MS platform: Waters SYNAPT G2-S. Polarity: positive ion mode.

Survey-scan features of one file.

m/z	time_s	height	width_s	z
149.062	1277	3.2e2	2	-
372.759	1277	2.8e2	2	-
615.488	1277	2.7e2	7	-
702.534	1277	3.2e2	2	-
373.257	1278	3.2e2	2	-
489.267	1278	2.4e2	2	-
387.197	1278	3.3e2	4	-
329.251	1278	2.7e2	4	-
645.536	1278	3.5e2	6	-
329.317	1278	3.8e2	4	-
348.327	1278	3.4e2	1	-
549.331	1279	3.4e2	6	-
614.474	1279	2.6e2	3	-
451.823	1279	2.6e2	2	-
256.965	1279	4.0e2	5	-
294.220	1279	2.6e2	4	-
464.251	1279	2.6e2	8	-
410.792	1279	2.4e2	5	-
544.306	1281	4.5e2	5	1
294.692	1281	2.4e2	4	-
478.261	1281	4.6e2	2	-
570.451	1281	4.4e2	4	-
474.324	1281	3.5e2	3	-
500.277	1281	2.6e2	8	-
658.512	1281	4.0e2	9	-
300.290	1281	3.8e2	6	-
451.320	1281	3.0e2	3	-
746.560	1281	2.6e2	7	-
373.257	1282	4.6e2	2	-
410.292	1282	4.2e2	4	-
346.315	1282	3.3e2	4	-
434.235	1282	3.7e2	1	-
702.537	1282	3.4e2	4	-
170.129	1282	4.8e2	6	-
551.387	1282	3.7e2	2	-
433.256	1283	4.6e2	11	1
304.299	1283	3.6e2	6	-
544.882	1283	2.4e2	6	-
659.512	1283	2.5e2	5	-
351.199	1283	3.6e2	1	-
490.418	1283	3.5e2	2	-
158.013	1284	3.9e2	3	-
466.315	1284	3.6e2	1	-
427.075	1284	3.1e2	2	-
544.383	1284	3.0e2	4	-
129.103	1284	2.5e2	7	-
381.801	1284	2.6e2	3	-
526.431	1285	4.5e2	1	-
478.261	1285	4.4e2	1	-
317.700	1285	3.1e2	2	-
157.134	1285	2.4e2	2	-
490.415	1285	3.2e2	2	-
504.317	1285	2.6e2	2	-
563.349	1286	2.7e2	3	-
170.131	1286	4.4e2	3	-
444.353	1286	3.0e2	2	-
270.316	1286	3.1e2	11	-
382.293	1286	3.0e2	3	-
310.330	1286	2.9e2	2	-
317.200	1286	3.1e2	1	-
223.064	1287	2.5e2	4	-
336.346	1287	2.7e2	2	-
479.262	1287	2.6e2	2	-
242.285	1287	4.3e2	3	-
658.515	1287	3.5e2	1	1
551.886	1287	2.7e2	3	2
300.291	1287	2.7e2	1	-
268.266	1288	2.8e2	2	-
301.283	1288	3.1e2	2	-
158.997	1289	4.3e2	8	-
466.317	1289	3.6e2	4	-
467.116	1289	3.1e2	2	-
240.235	1289	4.3e2	2	-
488.353	1289	2.5e2	3	-
337.358	1290	4.3e2	3	-
503.319	1290	2.6e2	2	-
304.300	1290	4.8e2	4	-
467.126	1290	4.3e2	3	-
454.440	1290	4.0e2	1	-
490.417	1290	3.9e2	1	-
59.061	1290	3.8e2	1	-
746.561	1290	2.6e2	3	-
303.737	1290	2.5e2	2	-
433.252	1290	2.5e2	3	-
503.325	1291	2.6e2	8	-
372.756	1291	4.3e2	2	2
625.247	1291	4.2e2	4	1
268.266	1291	2.6e2	1	-
559.382	1291	2.4e2	2	-
550.315	1292	4.5e2	6	1
230.249	1292	4.2e2	2	-
544.306	1292	2.8e2	2	-
372.751	1292	2.4e2	3	-
351.194	1292	4.1e2	5	-
450.344	1292	2.6e2	4	-
528.882	1292	2.5e2	2	-
426.075	1293	3.4e2	3	-
372.099	1295	3.4e2	4	-
482.406	1295	3.2e2	6	-
452.326	1296	2.8e2	4	-
